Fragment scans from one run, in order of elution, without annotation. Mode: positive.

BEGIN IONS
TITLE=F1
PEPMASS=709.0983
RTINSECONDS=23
88.0746 17
291.0700 6
540.0105 5
622.0294 100
623.0301 15
END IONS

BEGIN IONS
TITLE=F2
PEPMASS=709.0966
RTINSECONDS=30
88.0760 17
540.0026 3
622.0300 100
623.0330 20
END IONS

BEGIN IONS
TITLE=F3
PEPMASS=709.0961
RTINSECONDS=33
88.0757 20
540.0027 5
622.0289 100
623.0342 17
END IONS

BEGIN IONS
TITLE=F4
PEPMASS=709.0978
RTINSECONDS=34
88.0748 18
210.0504 4
622.0297 100
623.0319 11
END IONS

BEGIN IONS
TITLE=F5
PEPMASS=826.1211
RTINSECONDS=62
188.0701 29
189.0713 5
205.0965 12
209.0810 6
540.0192 4
622.0280 100
623.0294 12
644.0135 6
END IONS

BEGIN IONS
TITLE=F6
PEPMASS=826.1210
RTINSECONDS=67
188.0708 24
189.0743 5
205.0978 11
206.1006 8
209.0771 5
622.0292 100
623.0380 21
644.0085 7
747.0115 4
END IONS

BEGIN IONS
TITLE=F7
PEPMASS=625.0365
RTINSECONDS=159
477.9887 4
540.0063 11
558.0170 4
622.0291 100
623.0317 19
END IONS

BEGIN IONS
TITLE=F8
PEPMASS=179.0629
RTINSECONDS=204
91.0527 4
96.0032 4
108.0025 5
109.0105 7
124.0517 5
135.0126 35
136.0202 100
137.0220 9
149.9982 13
163.0318 17
164.0393 65
165.0417 9
177.0448 4
179.0626 78
END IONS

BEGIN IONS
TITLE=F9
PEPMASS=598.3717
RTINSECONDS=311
86.0964 4
104.1058 21
184.0725 100
185.0738 5
209.0789 5
412.2068 10
413.2037 4
480.2721 12
516.3019 4
534.3204 10
580.3551 4
598.3699 16
END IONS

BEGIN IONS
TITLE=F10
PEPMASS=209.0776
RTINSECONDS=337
107.0875 8
117.0676 8
128.0600 8
132.0527 11
147.0785 12
151.0076 11
151.0289 8
152.0135 10
165.0236 100
166.0271 8
178.0312 30
192.0491 31
193.0552 14
209.0816 23
END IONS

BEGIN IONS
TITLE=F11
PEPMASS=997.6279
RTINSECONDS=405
184.0730 100
185.0760 6
337.2739 3
478.2921 4
520.3405 72
521.3431 21
522.3474 3
END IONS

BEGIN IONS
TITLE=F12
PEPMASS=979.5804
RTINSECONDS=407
216.0630 7
330.2783 7
337.2740 63
338.2778 13
361.2737 65
362.2772 15
460.2828 18
478.2943 69
479.2968 17
484.2812 19
485.2863 5
500.2755 12
502.2940 100
503.2967 28
END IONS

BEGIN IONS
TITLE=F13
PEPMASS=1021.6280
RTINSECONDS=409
104.1069 10
184.0726 18
502.3296 5
520.3404 100
521.3433 29
522.3472 5
542.3224 6
544.3378 4
END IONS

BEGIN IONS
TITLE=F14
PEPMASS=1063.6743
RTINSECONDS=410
104.1065 29
184.0730 41
483.2491 13
502.3311 5
520.3408 100
521.3441 28
522.3480 5
542.3227 34
543.3264 10
544.3411 89
545.3444 27
546.3469 5
1061.6570 6
1063.6748 31
END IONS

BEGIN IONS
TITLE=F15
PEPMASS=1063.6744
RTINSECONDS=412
104.1069 38
184.0727 41
483.2477 21
484.2526 5
520.3412 100
521.3443 25
522.3436 5
542.3226 63
543.3248 17
544.3409 75
545.3443 20
546.3422 5
1061.6544 8
1063.6743 24
END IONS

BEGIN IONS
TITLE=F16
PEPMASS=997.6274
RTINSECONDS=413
104.1063 14
184.0724 30
483.2492 9
496.3401 13
502.3277 8
518.3246 3
520.3398 100
521.3430 28
522.3430 6
542.3216 24
543.3253 6
END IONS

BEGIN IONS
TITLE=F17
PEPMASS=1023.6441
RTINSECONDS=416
104.1067 7
184.0727 100
185.0767 7
459.2505 4
478.3284 4
483.2480 4
496.3403 68
497.3414 15
518.3237 15
519.3292 4
520.3398 16
521.3445 4
542.3243 5
568.3399 4
END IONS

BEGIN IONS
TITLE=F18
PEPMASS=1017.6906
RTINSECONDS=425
104.1066 12
184.0729 100
185.0764 6
478.3287 4
496.3409 80
497.3437 20
498.3470 4
518.3221 7
522.3563 56
523.3594 16
1017.6899 30
END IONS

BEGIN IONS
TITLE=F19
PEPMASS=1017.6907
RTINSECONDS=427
104.1060 19
184.0727 100
185.0747 5
389.3056 22
390.3087 5
478.3308 6
496.3403 91
497.3436 27
498.3478 5
518.3211 11
520.3354 5
522.3560 53
523.3585 14
1017.6891 25
END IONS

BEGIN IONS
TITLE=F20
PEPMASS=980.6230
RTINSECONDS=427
104.1065 9
184.0728 21
478.3286 5
496.3402 100
497.3440 33
498.3468 7
END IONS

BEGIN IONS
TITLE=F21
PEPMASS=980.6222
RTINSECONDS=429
104.1063 13
184.0727 25
313.2723 5
478.3310 6
496.3406 100
497.3449 35
498.3471 10
518.3228 4
END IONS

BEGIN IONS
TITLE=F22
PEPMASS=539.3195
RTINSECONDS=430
86.0971 4
104.1069 27
146.9823 4
184.0729 12
240.0984 3
339.2885 11
457.2041 3
475.2142 4
485.2646 28
504.3455 11
505.3488 4
511.7906 4
537.3397 66
539.3196 100
END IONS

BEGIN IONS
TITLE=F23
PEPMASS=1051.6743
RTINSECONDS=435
104.1064 13
184.0734 19
485.2618 6
504.3470 4
522.3547 100
523.3584 27
524.3589 5
544.3372 28
545.3481 4
END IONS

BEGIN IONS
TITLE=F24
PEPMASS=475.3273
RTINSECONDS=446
85.1009 4
95.0843 4
97.0642 4
144.1011 6
193.0828 4
195.0996 4
236.1485 92
237.1505 13
239.2359 7
313.2737 11
383.2789 11
456.3692 20
457.3726 4
473.3453 100
END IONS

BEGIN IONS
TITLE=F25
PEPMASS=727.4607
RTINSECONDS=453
123.0418 1
137.0548 1
181.0818 1
184.0741 1
197.0780 1
237.1090 1
267.1165 1
323.1444 1
329.1518 1
341.3024 1
380.3232 1
409.1853 1
482.3253 1
727.4617 100
END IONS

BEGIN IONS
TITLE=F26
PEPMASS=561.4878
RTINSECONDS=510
83.0847 40
95.0854 51
97.1000 41
109.1006 39
133.1002 35
147.1166 43
149.1328 37
161.1315 41
165.1270 32
175.1485 37
189.1632 33
245.2249 100
263.2365 72
561.4894 82
END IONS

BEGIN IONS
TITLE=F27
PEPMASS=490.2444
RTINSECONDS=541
123.0407 10
123.0790 5
167.9928 100
168.9936 8
169.9887 10
184.0727 8
195.0987 5
197.0786 9
209.0764 8
211.0946 5
283.1146 5
472.2328 8
487.3781 6
488.3694 6
END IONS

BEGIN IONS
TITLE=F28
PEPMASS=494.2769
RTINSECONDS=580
123.0413 5
167.9933 100
168.9947 11
169.9908 8
179.0688 3
184.0734 4
476.2652 7
END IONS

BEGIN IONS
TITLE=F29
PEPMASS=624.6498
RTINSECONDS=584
312.3261 100
313.3293 22
540.0075 7
622.0294 70
623.0321 13
END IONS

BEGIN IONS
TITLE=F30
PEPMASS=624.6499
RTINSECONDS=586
312.3260 11
475.9938 3
477.9907 4
540.0070 12
558.0150 4
622.0297 100
623.0322 18
END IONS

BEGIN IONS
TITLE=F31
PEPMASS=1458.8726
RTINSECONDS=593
126.0548 11
186.0756 14
204.0865 100
205.0885 11
264.2694 17
407.1665 65
408.1700 12
530.5305 8
548.5411 58
549.5443 22
566.5507 7
872.6498 9
1034.7030 13
1035.7032 7
END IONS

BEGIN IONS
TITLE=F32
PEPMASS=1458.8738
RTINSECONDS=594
126.0551 14
186.0760 15
204.0862 100
205.0901 10
264.2688 15
407.1664 65
408.1691 12
530.5306 8
548.5415 57
549.5444 26
566.5524 7
872.6467 9
1034.7006 11
1035.7034 7
END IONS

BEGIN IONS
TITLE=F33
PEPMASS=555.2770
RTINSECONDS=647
123.0413 100
123.0791 35
137.0564 37
179.0670 40
181.0831 63
193.0834 46
195.0976 34
209.0764 31
237.1096 90
251.1242 34
253.1025 32
267.1200 30
295.1155 32
295.1509 33
END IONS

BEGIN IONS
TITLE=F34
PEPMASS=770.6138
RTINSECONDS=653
184.0730 64
245.2250 6
250.2528 8
262.2526 100
263.2555 20
280.2651 11
328.3215 7
560.5418 7
572.5399 31
573.5451 12
574.5529 6
590.5515 20
591.5559 9
752.6034 8
END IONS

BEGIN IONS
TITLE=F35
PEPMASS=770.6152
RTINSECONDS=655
184.0723 60
233.2263 6
250.2528 7
262.2524 100
263.2552 24
280.2630 11
328.3214 6
572.5396 28
573.5429 11
574.5548 6
590.5512 22
591.5532 9
752.6066 9
756.5571 6
END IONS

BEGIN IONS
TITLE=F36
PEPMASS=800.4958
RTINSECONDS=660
123.0410 5
167.9932 100
168.9959 7
169.9891 11
184.0725 24
197.0766 4
237.1096 4
261.2205 5
337.2737 12
353.2676 4
782.4843 23
783.4897 14
784.4873 5
800.4999 16
END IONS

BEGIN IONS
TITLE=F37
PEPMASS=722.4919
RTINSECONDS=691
439.2039 14
495.2667 83
496.2701 25
551.3290 100
552.3326 37
553.3372 6
607.3914 95
608.3956 40
609.3989 8
663.4540 63
664.4573 32
665.4617 8
685.4357 48
686.4396 12
END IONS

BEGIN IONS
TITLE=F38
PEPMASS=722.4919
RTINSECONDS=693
439.2036 15
495.2665 86
496.2697 30
551.3294 100
552.3330 38
553.3349 7
607.3921 98
608.3956 43
609.3987 9
663.4540 66
664.4565 30
665.4609 7
685.4374 47
686.4412 11
END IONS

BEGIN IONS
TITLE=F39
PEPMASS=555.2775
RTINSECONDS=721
123.0403 100
137.0562 39
181.0834 75
193.0826 39
195.0987 36
197.0768 42
209.0766 59
237.1073 51
251.1235 29
295.1152 39
295.1519 40
311.1455 40
329.1556 31
553.2880 37
END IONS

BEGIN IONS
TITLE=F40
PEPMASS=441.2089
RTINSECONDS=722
123.0413 100
137.0553 25
165.0516 22
177.0877 27
179.0688 25
179.1024 25
181.0838 30
193.0838 32
195.0992 26
209.0787 49
223.0945 29
237.1104 82
255.1184 27
439.2264 23
END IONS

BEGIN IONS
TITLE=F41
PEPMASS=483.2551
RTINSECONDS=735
123.0407 100
137.0569 34
181.0835 45
193.0819 37
195.0987 33
197.0793 45
209.0771 72
223.0934 60
235.1288 41
237.1088 87
255.1221 32
295.1513 47
481.2662 37
483.2528 30
END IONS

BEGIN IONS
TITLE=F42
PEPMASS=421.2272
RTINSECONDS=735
123.0408 51
137.0564 24
146.9810 42
179.0669 27
235.1300 31
237.1091 35
277.1411 30
321.1417 48
361.2361 22
363.1804 23
419.2355 33
419.2763 39
419.3111 41
421.2254 100
END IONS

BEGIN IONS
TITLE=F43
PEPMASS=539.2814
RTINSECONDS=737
123.0409 79
179.0687 31
181.0834 34
209.0793 30
223.0949 27
237.1080 32
279.1187 29
282.2793 100
293.1351 27
295.1152 41
295.1519 36
299.3067 26
537.2564 35
539.2825 29
END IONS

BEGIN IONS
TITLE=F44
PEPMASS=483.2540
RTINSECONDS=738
121.0625 30
123.0407 100
137.0558 32
179.0688 26
181.0829 41
195.0974 33
209.0771 58
221.1151 32
223.0936 35
235.1309 28
237.1090 52
251.1257 33
295.1523 34
481.2414 36
END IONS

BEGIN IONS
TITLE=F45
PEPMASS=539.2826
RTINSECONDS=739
123.0400 73
137.0559 30
179.0674 36
181.0833 40
195.1003 30
209.0795 36
237.1092 48
267.1205 31
279.1237 31
282.2787 100
295.1162 36
295.1524 44
537.2590 31
539.2774 29
END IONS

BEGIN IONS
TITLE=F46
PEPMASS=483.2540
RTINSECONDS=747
123.0411 100
181.0831 35
193.0831 40
195.0976 39
197.0770 29
209.0774 47
221.1141 24
223.0940 33
237.1087 46
251.1242 32
255.1194 26
277.1388 31
295.1523 34
483.2558 30
END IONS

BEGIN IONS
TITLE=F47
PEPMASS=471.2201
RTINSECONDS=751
123.0412 100
137.0568 39
163.0720 24
181.0828 22
193.0820 33
197.0759 29
209.0778 92
223.0933 31
237.1115 22
255.1216 22
267.1210 36
283.1134 27
469.2418 22
471.2209 37
END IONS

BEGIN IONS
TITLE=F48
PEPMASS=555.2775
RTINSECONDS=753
123.0407 100
137.0571 32
179.0670 41
181.0832 46
197.0783 26
223.0934 33
235.1305 37
237.1077 34
251.1291 29
267.1183 36
295.1130 30
295.1532 31
311.1467 37
553.2880 27
END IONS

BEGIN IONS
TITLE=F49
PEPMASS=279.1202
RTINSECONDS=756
123.0429 7
191.1040 11
201.0481 10
205.0779 9
219.0959 7
221.1145 28
223.0912 12
223.1259 8
233.1160 11
261.1110 7
277.1063 20
277.1393 21
277.1776 45
279.1195 100
END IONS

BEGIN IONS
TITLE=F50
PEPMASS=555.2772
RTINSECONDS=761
123.0407 100
137.0563 34
181.0822 50
193.0835 29
195.0971 51
197.0779 42
209.0767 30
235.1329 32
237.1087 51
251.1253 31
267.1202 28
295.1145 34
295.1501 27
311.1463 31
END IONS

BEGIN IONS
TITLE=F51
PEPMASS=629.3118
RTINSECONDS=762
123.0402 78
137.0559 51
181.0828 43
195.0973 40
197.0775 69
209.0779 67
237.1092 52
255.1204 50
311.1454 57
323.1443 53
325.1590 40
327.1418 42
329.1578 100
341.1575 39
END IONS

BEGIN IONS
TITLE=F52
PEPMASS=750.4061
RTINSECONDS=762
123.0414 17
137.0566 9
197.0800 8
209.0785 11
211.0928 8
223.0941 8
237.1093 10
329.1555 10
369.1856 8
385.1834 9
709.3828 100
710.3839 54
711.3798 63
712.3837 19
END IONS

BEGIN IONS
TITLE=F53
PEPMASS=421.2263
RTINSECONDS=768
123.0408 44
146.9806 29
193.0838 32
195.0969 23
221.0553 23
235.1287 28
237.1099 34
251.1256 27
293.1354 28
321.1431 38
419.2025 30
419.2761 43
419.3112 45
421.2248 100
END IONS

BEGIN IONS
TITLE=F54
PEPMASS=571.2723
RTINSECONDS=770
123.0407 100
137.0560 38
181.0829 44
193.0805 31
195.0998 37
197.0771 77
209.0783 45
223.0933 24
237.1089 41
251.1257 30
255.1214 30
295.1486 42
311.1459 45
329.1584 70
END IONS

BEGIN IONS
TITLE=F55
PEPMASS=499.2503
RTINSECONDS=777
123.0411 100
137.0564 39
179.0665 44
181.0830 44
193.0820 27
197.0781 40
209.0763 24
223.0936 27
235.1302 34
237.1090 52
251.1229 25
255.1185 33
267.1189 28
295.1501 29
END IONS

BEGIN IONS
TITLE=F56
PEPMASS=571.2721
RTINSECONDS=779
123.0412 100
137.0569 30
181.0814 48
195.0987 41
197.0787 28
209.0786 43
237.1088 47
251.1250 33
253.1051 41
255.1213 30
267.1181 28
295.1516 29
311.1461 32
329.1577 55
END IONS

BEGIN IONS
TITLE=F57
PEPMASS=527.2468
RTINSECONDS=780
123.0410 100
137.0576 29
179.0670 31
181.0818 41
193.0817 33
195.0979 24
197.0782 45
209.0779 71
211.0946 24
223.0931 29
237.1094 31
251.1247 23
267.1198 37
311.1438 27
END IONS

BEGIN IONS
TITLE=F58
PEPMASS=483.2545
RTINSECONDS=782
123.0405 100
137.0551 38
163.0741 34
179.0676 34
179.1036 36
181.0830 62
193.0824 33
209.0787 65
223.0925 69
235.1306 59
237.1085 80
251.1230 46
295.1490 39
481.2664 34
END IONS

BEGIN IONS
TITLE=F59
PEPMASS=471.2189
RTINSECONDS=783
123.0408 84
137.0566 46
179.0663 27
181.0831 36
193.0849 25
195.0992 25
197.0784 35
209.0784 100
223.0931 40
237.1096 36
255.1185 26
267.1201 49
281.1359 29
283.1147 32
END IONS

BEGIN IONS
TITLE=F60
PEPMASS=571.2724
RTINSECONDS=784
123.0404 100
137.0563 40
179.0675 24
181.0824 37
197.0773 43
209.0789 52
235.1292 22
237.1101 44
253.1059 26
267.1203 26
295.1526 27
311.1463 31
329.1554 53
569.2945 24
END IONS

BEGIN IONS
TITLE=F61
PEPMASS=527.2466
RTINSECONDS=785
123.0411 100
137.0576 29
179.0671 46
181.0823 49
193.0835 31
195.0989 38
197.0755 31
209.0777 68
211.0938 30
223.0942 40
237.1092 31
267.1182 68
283.1136 31
525.2753 25
END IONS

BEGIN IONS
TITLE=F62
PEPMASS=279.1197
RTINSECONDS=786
123.0792 14
149.0218 9
149.0627 8
165.0876 11
191.0714 7
191.1037 8
201.0445 17
221.1142 41
223.0922 15
233.1135 17
277.1034 30
277.1422 19
277.1756 61
279.1180 100
END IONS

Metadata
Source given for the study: food metagenome
Instrument: maXis
Extract: ethanol
Method: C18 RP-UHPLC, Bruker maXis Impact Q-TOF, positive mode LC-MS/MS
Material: food and beverage
Data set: Global Foodomics dataset 3500
Repository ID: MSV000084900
